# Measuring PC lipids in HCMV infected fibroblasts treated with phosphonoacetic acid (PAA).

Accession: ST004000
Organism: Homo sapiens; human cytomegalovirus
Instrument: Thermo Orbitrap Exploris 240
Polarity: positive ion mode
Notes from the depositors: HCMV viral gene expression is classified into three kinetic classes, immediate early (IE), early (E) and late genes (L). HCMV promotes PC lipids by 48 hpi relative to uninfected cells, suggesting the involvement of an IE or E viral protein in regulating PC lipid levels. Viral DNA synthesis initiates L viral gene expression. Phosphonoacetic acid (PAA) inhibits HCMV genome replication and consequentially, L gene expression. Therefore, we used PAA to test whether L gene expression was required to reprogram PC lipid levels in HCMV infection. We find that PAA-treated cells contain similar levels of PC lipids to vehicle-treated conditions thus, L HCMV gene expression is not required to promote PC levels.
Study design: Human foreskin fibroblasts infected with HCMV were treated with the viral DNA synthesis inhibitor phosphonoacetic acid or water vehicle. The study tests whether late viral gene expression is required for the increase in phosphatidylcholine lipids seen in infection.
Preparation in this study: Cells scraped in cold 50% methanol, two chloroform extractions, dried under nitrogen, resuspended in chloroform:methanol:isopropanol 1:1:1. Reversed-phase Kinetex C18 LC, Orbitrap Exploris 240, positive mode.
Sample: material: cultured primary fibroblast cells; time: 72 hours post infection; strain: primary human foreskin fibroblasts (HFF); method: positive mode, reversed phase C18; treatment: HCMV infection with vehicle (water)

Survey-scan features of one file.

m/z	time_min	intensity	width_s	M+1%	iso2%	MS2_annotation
513.842	1.13	1.0e6	4	15	-
239.149	1.57	1.1e6	24	-	-
446.145	1.97	1.4e6	18	-	-
217.019	1.97	9.5e5	20	-	-
231.035	1.98	1.0e6	32	-	-
429.118	2.00	2.3e6	18	27	5
500.379	2.00	1.3e6	25	32	-
347.064	2.02	1.1e6	22	-	-
558.421	2.05	1.1e6	26	-	-
304.300	2.10	1.4e6	37	-	-	C21H38N+
385.092	2.13	1.9e6	24	-	-
402.118	2.16	2.1e6	24	22	5	C20H20NO8+
616.463	2.18	1.1e6	25	-	-	C30H66NO11+
594.160	2.35	1.5e7	24	33	7
599.116	2.35	1.2e6	29	36	9
273.091	2.45	1.2e6	37	-	-
513.842	3.36	5.6e6	4	17	5
485.811	3.36	2.5e6	4	16	4
470.812	3.36	1.9e6	4	11	-
453.785	3.36	1.6e6	4	10	-
471.796	3.36	1.1e6	4	12	-
511.847	3.36	1.1e6	4	15	-
315.174	4.46	1.5e6	14	26	5
496.340	4.60	5.7e6	15	27	5	LPC 16:0, C24H50NO7P [M+H]+
522.355	4.67	3.9e6	21	27	5	LPC 18:1, C26H52NO7P [M+H]+
480.308	4.67	1.1e6	17	25	-	LPE 18:1, C23H46NO7P [M+H]+
628.499	4.97	1.0e6	7	41	7	C32H70NO10+
584.473	5.02	1.0e6	7	37	-
256.263	5.07	2.7e7	26	17	1
540.447	5.07	1.0e6	7	31	-
496.421	5.08	1.0e6	7	24	-
482.324	5.13	1.8e6	8	24	-
353.266	5.16	1.8e7	8	21	3
313.274	5.16	6.4e6	8	22	3
331.284	5.16	4.6e6	8	23	2
524.371	5.16	4.3e6	10	28	6	LPC 18:0, C26H54NO7P [M+H]+
683.543	5.16	1.2e6	7	49	12
282.279	5.20	9.2e6	8	17	-
642.515	5.20	1.1e6	6	36	14	C33H72NO10+
598.489	5.24	1.2e6	6	31	-
554.462	5.29	1.2e6	6	28	-
510.436	5.32	1.1e6	6	30	-
413.324	5.34	9.1e6	7	22	3
391.342	5.34	1.9e6	7	27	3
450.415	5.34	1.0e6	7	35	-
492.462	5.34	9.7e5	7	32	-
367.282	5.42	9.5e5	7	26	-
439.339	5.44	1.4e6	6	24	-
455.334	5.47	2.9e6	6	27	4
317.305	5.52	1.5e6	6	23	-
339.287	5.53	7.5e6	6	19	-
729.564	5.53	1.1e6	6	44	-
284.295	5.56	3.2e7	9	18	2
306.277	5.56	1.1e6	6	-	-
693.531	5.58	1.1e6	4	-	-
418.389	5.61	1.1e6	6	-	-
365.303	5.63	2.8e6	6	25	-
267.268	5.63	1.4e6	5	-	-	C18H35O+
343.321	5.63	1.0e6	5	-	-
381.298	5.64	9.8e7	5	22	3
341.305	5.64	5.0e7	6	24	3	C21H41O3+
359.316	5.64	3.6e7	6	21	3
739.606	5.64	1.9e7	5	47	14
747.592	5.64	1.4e7	4	39	-
376.342	5.64	1.3e7	5	23	-
771.574	5.64	1.2e7	7	47	13
397.271	5.64	3.4e6	6	34	-
285.279	5.64	2.9e6	5	-	-
746.595	5.64	2.6e6	4	-	-
769.647	5.64	2.6e6	5	64	-
763.566	5.64	2.4e6	4	63	-
517.272	5.64	1.3e6	6	-	-
460.436	5.64	1.1e6	6	-	-
784.684	5.64	1.0e6	4	38	-
1085.874	5.64	1.0e6	4	-	-
767.636	5.64	9.5e5	5	-	-
414.270	5.71	7.2e6	33	16	-
413.266	5.80	2.6e7	34	-	-
465.377	5.80	7.9e6	33	-	-
803.543	5.82	2.4e7	25	-	-
479.392	5.82	1.6e7	31	-	-
429.240	5.82	6.8e6	31	30	9
452.364	5.82	2.2e6	32	17	-
494.411	5.84	3.6e6	33	18	-
506.384	5.84	1.9e6	29	32	-	C30H52NO5+
800.594	5.87	1.1e6	26	-	-
436.325	5.88	9.3e5	27	-	-
371.316	5.93	2.6e6	25	-	-	Di(2-ethylhexyl) adipate, C22H42O4 [M+H]+
367.318	5.95	1.8e6	5	-	-
280.162	5.95	1.6e6	29	-	-
757.595	5.95	1.3e6	5	-	-
804.546	5.96	1.3e7	25	-	-
466.380	5.96	1.5e6	32	-	-
820.520	5.96	1.2e6	23	52	-
571.397	5.96	1.1e6	6	-	-
478.389	5.98	4.8e7	32	-	-	C29H52NO4+
798.588	5.98	6.9e6	27	56	-
480.395	5.98	3.0e6	30	17	-
1175.701	5.98	1.6e6	4	-	-
261.148	5.98	1.3e6	30	21	-
391.284	6.00	1.5e8	30	27	4
492.405	6.00	6.1e7	33	33	-
450.358	6.00	4.1e7	32	31	-	C27H48NO4+
464.373	6.00	2.5e7	33	-	-	C28H50NO4+
279.159	6.00	1.0e7	29	-	-
435.322	6.00	3.5e6	30	-	-
1153.719	6.00	1.9e6	5	69	26
805.549	6.01	3.8e6	25	-	-
819.517	6.01	2.4e6	24	-	-
312.326	6.01	1.2e6	7	-	-
409.329	6.04	1.1e6	5	-	-
338.342	6.06	1.9e7	6	22	2
489.313	6.06	1.4e6	17	38	-	C29H46O4P+
360.324	6.06	1.0e6	5	27	-
590.433	6.08	1.7e6	16	48	-
776.580	6.12	1.5e6	8	48	12
576.417	6.16	1.6e6	15	38	-
366.373	6.17	4.3e6	17	27	-
1249.739	6.20	1.1e6	4	61	29
838.559	6.24	1.6e6	6	47	-	C46H80NO10P [M+H]+
790.559	6.27	9.4e5	9	43	-
857.515	6.32	1.0e6	7	65	-	C43H79O13P [M+Na]+
852.559	6.33	1.8e6	6	41	15	PI 34:2, C43H79O13P [M+NH4]+
876.559	6.35	1.8e6	5	42	-
881.515	6.35	1.2e6	5	39	-
675.543	6.36	9.4e6	8	40	10	C37H76N2O6P+
1046.660	6.36	6.5e6	4	54	20
1024.678	6.36	6.1e6	5	57	21
697.525	6.36	1.3e6	7	44	7	C37H75N2NaO6P+
902.575	6.43	4.2e6	5	53	19	PI 38:5, C47H81O13P [M+NH4]+
907.530	6.43	2.4e6	5	50	15	C47H81O13P [M+Na]+
625.519	6.43	1.1e6	5	42	-
962.634	6.43	1.1e6	6	50	-
929.512	6.43	9.4e5	5	45	-
702.507	6.44	1.9e6	12	46	-	PC 30:2, C38H72NO8P [M+H]+
797.530	6.46	3.6e6	6	45	11
339.289	6.46	2.3e6	6	19	-
819.513	6.46	1.2e6	9	60	-
678.507	6.48	2.0e7	9	42	10	PC 28:0, C36H72NO8P [M+H]+
701.559	6.48	1.2e7	9	45	11	SM 34:2;O2, C39H77N2O6P [M+H]+
792.575	6.48	4.2e6	6	46	14
775.548	6.48	2.0e6	6	50	17
723.541	6.49	1.4e6	9	43	13	C39H77N2NaO6P+
700.489	6.49	1.1e6	10	41	-	C36H72NNaO8P+
884.607	6.52	3.6e6	5	48	13
862.624	6.52	3.2e6	6	56	16	C46H88NO13+
240.269	6.52	1.7e6	5	22	-	C16H34N+
719.569	6.57	1.3e6	7	33	-
689.559	6.59	5.0e6	8	53	9
854.575	6.59	3.6e6	5	50	14	PI 34:1, C43H81O13P [M+NH4]+
859.531	6.59	2.7e6	5	42	16
577.519	6.59	2.1e6	6	47	9	C37H69O4+
429.373	6.59	1.8e6	5	29	-	C29H49O2+
728.523	6.59	1.8e6	18	-	-	PC 32:3, C40H74NO8P [M+H]+
837.549	6.59	1.5e6	5	42	18	C43H81O13P [M+H]+
878.575	6.59	1.0e6	13	53	-	C45H85NO13P+
704.522	6.61	3.6e7	13	42	10	PC 30:1, C38H74NO8P [M+H]+
726.504	6.61	2.2e6	11	42	-	C38H74NNaO8P+
537.535	6.69	9.4e6	7	35	9
638.656	6.69	6.6e6	7	42	11
880.591	6.69	6.2e6	7	54	14	PI 36:2, C45H83O13P [M+NH4]+
624.640	6.69	4.5e6	7	41	8
603.534	6.69	2.8e6	7	43	8	C39H71O4+
863.565	6.69	1.7e6	7	59	22	C45H83O13P [M+H]+
596.609	6.69	1.4e6	7	46	-
610.624	6.69	1.3e6	8	46	-
885.546	6.70	3.7e6	6	49	-	C45H83O13P [M+Na]+
907.528	6.70	1.2e6	6	55	-
692.522	6.72	4.7e6	11	41	12
766.559	6.72	1.3e6	6	62	-	C40H81NO10P+
771.515	6.72	9.5e5	5	52	-
904.591	6.75	1.1e7	6	50	-	PI 38:4, C47H83O13P [M+NH4]+
909.546	6.75	4.2e6	6	55	-
754.538	6.75	3.4e6	10	41	-
627.534	6.75	2.6e6	6	36	-
887.564	6.75	2.6e6	5	56	-
752.520	6.75	2.1e6	18	42	-	C40H76NO8P [M+Na]+
931.529	6.75	1.1e6	6	58	-
733.547	6.75	9.5e5	12	-	-
730.538	6.77	4.3e7	14	43	-	C40H77NO8P+
759.646	6.77	2.3e6	6	54	-
773.662	6.77	1.6e6	6	48	-
700.572	6.78	1.9e7	4	43	8
722.553	6.78	8.7e6	6	46	11
682.561	6.78	3.6e6	6	41	11	C40H76NO7+
801.692	6.78	3.2e6	6	42	-
1425.121	6.78	3.0e6	5	81	-
804.552	6.78	1.9e6	8	38	-	C46H79NO8P+
738.529	6.78	1.8e6	6	-	-
787.677	6.78	1.7e6	5	47	-
1422.116	6.78	1.5e6	4	-	-
739.533	6.78	1.4e6	4	-	-
726.059	6.78	1.3e6	8	-	-
703.574	6.80	2.8e8	7	44	10
725.557	6.80	2.2e7	8	43	9
1406.143	6.80	1.7e6	5	72	-
862.534	6.80	1.1e6	12	28	-
741.530	6.81	3.0e6	9	75	-
1138.754	6.81	1.3e6	6	84	-
718.538	6.83	1.6e7	12	40	-
861.532	6.85	2.3e6	11	-	-
492.477	6.89	3.3e6	5	25	-	C32H63NO3 [M+H-H2O]+
510.488	6.89	1.8e6	5	52	-	Cer 32:1;O2, C32H63NO3 [M+H]+
784.510	6.91	1.0e6	25	-	-
706.538	6.94	6.4e7	13	44	10	C38H76NO8P [M+H]+
728.520	6.94	3.9e6	10	37	-
864.495	6.94	1.1e6	8	47	-
729.591	6.96	2.7e6	13	50	11	C41H82N2O6P+
736.586	6.96	1.2e6	9	44	-
702.588	6.96	9.7e5	4	-	-
690.507	6.97	6.8e6	11	-	-
712.488	6.97	1.4e6	8	58	-
727.572	6.99	2.0e6	7	49	-
240.269	7.02	1.0e7	5	18	-	C16H34N+
911.562	7.02	3.3e6	7	49	14	C47H85O13P [M+Na]+
536.503	7.04	3.8e6	10	-	-	C34H65NO3 [M+H]+
906.606	7.05	1.3e7	6	53	-
744.554	7.05	8.6e6	15	52	-
882.606	7.05	7.6e6	5	59	17	PI 36:1, C45H85O13P [M+NH4]+
605.550	7.05	5.1e6	5	42	-	C39H73O4+
629.550	7.05	4.8e6	6	40	-
518.493	7.05	4.5e6	5	33	-	C34H64NO2+
889.579	7.05	3.4e6	6	57	-	C47H85O13P [M+H]+
865.580	7.05	3.2e6	6	52	-	C45H85O13P [M+H]+
705.591	7.07	2.6e7	10	40	12
756.554	7.07	1.9e7	13	51	-
762.528	7.07	5.2e6	8	42	-	PS 34:1, C40H76NO10P [M+H]+
776.591	7.07	4.6e6	8	42	-
691.510	7.07	2.9e6	11	-	-
887.561	7.07	1.9e6	7	56	-	C45H85O13P [M+Na]+
1438.085	7.07	1.3e6	6	84	-
778.536	7.07	1.3e6	16	64	-
732.553	7.08	9.4e8	7	44	11
754.536	7.08	5.8e7	5	44	-
716.522	7.08	5.7e7	5	43	-	C39H75NO8P+
764.522	7.08	2.9e7	5	41	13
1464.100	7.08	1.1e7	6	89	58
717.590	7.08	9.4e6	7	53	15	C40H81N2O6P [M+H]+
770.509	7.08	6.5e6	8	49	15
812.543	7.08	5.2e6	6	-	-
738.505	7.08	4.5e6	5	48	-	C39H74NNaO8P+
890.510	7.08	3.8e6	9	53	-
794.569	7.08	3.0e6	6	57	-	C45H80NO8P [M+H]+
933.626	7.08	2.9e6	4	-	-
1237.814	7.08	2.7e6	5	68	-	C63H117N2O21+
932.621	7.08	2.5e6	7	-	-
762.601	7.08	2.2e6	7	70	-
776.545	7.08	2.2e6	8	-	-	C41H78NO10P [M+H]+
1448.070	7.08	1.7e6	6	109	-
810.527	7.08	1.5e6	5	-	-
1488.095	7.08	1.5e6	4	70	-
1496.068	7.08	1.3e6	6	-	-
839.514	7.08	1.2e6	9	-	-
1486.083	7.08	1.1e6	5	-	-
1476.090	7.08	1.0e6	6	-	-
655.565	7.08	1.0e6	4	-	-
720.554	7.10	1.4e7	11	47	13	C39H79NO8P+
369.352	7.10	9.1e6	6	27	-	C27H45+
788.544	7.10	4.9e6	9	72	-	PS 36:2, C42H78NO10P [M+H]+
770.570	7.10	4.6e6	17	49	-
836.544	7.10	2.7e6	9	66	-	PS 40:6, C46H78NO10P [M+H]+
838.559	7.10	2.3e6	8	70	-
537.507	7.10	2.0e6	9	-	-
755.038	7.10	1.7e6	6	-	-
792.610	7.10	1.2e6	10	73	-
740.522	7.12	4.1e7	4	49	13
806.569	7.12	1.5e7	10	55	-	C46H81NO8P+
1263.830	7.12	1.0e7	5	75	22	C65H119N2O21+
722.512	7.12	7.0e6	6	51	-	C41H73NO7P+
814.559	7.12	5.2e6	7	47	-
762.503	7.12	2.1e6	6	-	-
1285.812	7.12	1.6e6	4	111	-
1472.067	7.12	1.5e6	5	51	45
554.514	7.12	1.4e6	5	-	-
800.580	7.12	1.3e6	5	-	-
913.577	7.12	9.3e5	8	-	-
781.555	7.13	5.0e6	16	-	-
908.621	7.13	3.8e6	7	48	-
1490.116	7.13	3.6e6	8	112	51
632.418	7.13	1.3e6	5	-	-
972.735	7.13	1.2e6	4	-	-
266.284	7.15	6.2e6	4	17	-	C18H36N+
506.493	7.15	2.0e6	4	-	-	C33H64NO2+
631.566	7.15	1.7e6	5	-	-
524.504	7.15	1.5e6	4	-	-
891.593	7.15	1.3e6	12	-	-	C47H87O13P [M+H]+
296.215	7.15	1.1e6	14	-	-
790.536	7.18	3.9e6	6	55	22
1516.129	7.18	1.5e6	9	86	-
916.526	7.18	1.4e6	14	77	-
758.569	7.20	2.3e8	14	48	12	C42H80NO8P [M+H]+
782.569	7.20	5.4e7	11	50	-	C44H81NO8P+
780.551	7.20	1.1e7	15	-	-	C42H80NO8P [M+Na]+
796.525	7.20	2.1e6	12	47	17	C42H80KNO8P+
804.550	7.21	3.0e6	11	49	-	C44H80NO8P [M+Na]+
766.538	7.23	1.9e7	7	57	-	C43H77NO8P+
788.519	7.23	2.5e6	7	50	-
832.585	7.24	6.8e6	9	50	-	PC 40:7, C48H82NO8P [M+H]+
536.165	7.24	2.2e6	5	54	-
698.513	7.24	1.3e6	5	38	-	C39H72NO7P [M+H]+
435.322	7.24	1.2e6	17	-	-
790.559	7.26	1.6e7	13	47	-
742.538	7.26	5.9e6	10	41	-
674.512	7.26	2.8e6	8	55	-
690.543	7.26	2.8e6	10	37	-	C38H77NO7P+
728.603	7.26	1.7e6	4	54	-	HexCer 36:1;O2, C42H81NO8 [M+H]+
750.586	7.26	1.0e6	5	59	-
746.569	7.31	5.6e7	11	47	13
808.585	7.31	3.3e7	12	53	-
731.606	7.31	1.3e7	8	45	12	C41H84N2O6P+
813.545	7.31	1.9e6	10	-	-
830.567	7.31	1.7e6	10	64	-
692.559	7.32	5.8e6	11	41	-	C38H79NO7P+
502.293	7.32	3.0e6	5	31	-
778.536	7.32	1.2e6	6	57	-
414.270	7.32	9.6e5	17	-	-
840.575	7.34	1.8e6	11	61	21
753.588	7.34	1.4e6	7	-	-	C41H83N2NaO6P+
692.523	7.34	1.2e6	5	-	-	C37H75NO8P+
748.528	7.36	1.2e7	5	50	-
770.510	7.36	2.9e6	6	44	-
816.575	7.39	1.4e6	19	-	-
520.509	7.40	4.6e7	4	35	6	C34H66NO2+
724.528	7.40	4.5e7	6	45	13
538.519	7.40	4.1e7	4	38	7
639.640	7.40	8.6e6	5	49	16
625.624	7.40	6.9e6	5	39	10
746.510	7.40	6.5e6	5	50	-	C41H74NNaO7P+
716.559	7.40	5.7e6	13	45	-	PC O-32:2, C40H78NO7P [M+H]+
794.627	7.40	5.6e6	8	41	14
560.501	7.40	4.0e6	4	46	-
611.609	7.40	3.4e6	4	45	-
1099.016	7.40	3.1e6	4	-	-
582.556	7.40	2.8e6	4	46	-
597.593	7.40	2.1e6	4	47	-
700.528	7.40	2.1e6	10	54	26	C39H74NO7P [M+H]+
1076.031	7.40	1.6e6	4	-	-
950.778	7.40	1.5e6	4	59	-
1448.048	7.40	1.3e6	4	-	-
772.585	7.42	3.0e7	9	52	13	C43H82NO8P [M+H]+
834.600	7.42	6.3e6	24	-	-	PC 40:6, C48H84NO8P [M+H]+
796.585	7.42	3.3e6	13	-	-	C45H83NO8P+
1200.965	7.42	2.4e6	4	66	-
737.578	7.42	1.6e6	8	-	-
1443.061	7.42	1.5e6	5	-	-
1132.771	7.42	1.3e6	6	53	-
764.574	7.43	7.8e7	6	51	19
750.559	7.43	5.1e7	6	56	16
722.527	7.43	1.4e7	6	52	-
736.543	7.43	1.1e7	7	52	14
778.591	7.43	2.1e6	6	56	-
1342.926	7.43	1.5e6	4	66	-
794.566	7.43	1.2e6	9	60	-
734.569	7.45	6.4e7	9	45	11
718.538	7.45	4.7e7	6	44	11
663.453	7.45	4.0e7	7	46	12
680.480	7.45	1.3e7	6	43	13
774.543	7.45	5.8e6	5	66	-
740.520	7.45	4.9e6	6	44	-	C39H76NNaO8P+
707.491	7.45	2.2e6	5	46	-
778.554	7.45	1.2e6	5	74	-
784.585	7.47	6.6e7	15	49	-	C44H82NO8P [M+H]+
718.574	7.47	3.0e7	9	48	12
835.604	7.47	3.2e6	22	-	-
1478.113	7.47	2.5e6	4	89	-
797.588	7.47	1.7e6	12	-	-
1485.108	7.47	1.3e6	4	-	-
757.622	7.47	1.3e6	9	-	-
1518.148	7.47	1.2e6	13	75	-
1500.093	7.47	1.2e6	5	90	-
772.525	7.48	2.6e6	8	53	-
1494.150	7.48	2.4e6	6	80	-
820.641	7.48	2.0e6	8	76	-
750.541	7.50	2.9e7	5	47	12	C43H77NO7P+
565.567	7.50	8.3e6	6	45	-	C36H73N2O2+
666.687	7.50	6.8e6	6	48	11
1544.159	7.50	3.5e6	8	84	-
1510.122	7.50	3.3e6	7	125	62
804.623	7.50	2.7e6	10	58	-
1265.845	7.50	2.7e6	5	60	-
638.656	7.50	1.9e6	5	40	-
799.544	7.50	1.9e6	10	45	-
726.503	7.50	1.8e6	10	-	-
1337.869	7.50	1.6e6	5	-	-
1359.849	7.50	1.6e6	5	53	-
1535.121	7.50	1.3e6	6	-	-
861.706	7.50	1.3e6	8	62	-
817.578	7.50	1.0e6	11	-	-
760.585	7.51	1.1e9	9	46	12
782.567	7.51	2.5e7	10	-	-	C42H82NNaO8P+
792.590	7.51	5.8e6	12	42	-
652.671	7.51	4.0e6	6	27	-
1542.145	7.51	1.8e6	6	92	-
743.578	7.51	1.4e6	15	-	-
712.486	7.51	1.3e6	9	53	-
847.690	7.51	1.1e6	7	-	-
721.583	7.51	1.1e6	6	-	-
1520.162	7.53	2.9e7	7	105	48
1504.129	7.53	9.2e6	6	94	46
772.078	7.53	2.4e6	6	-	-
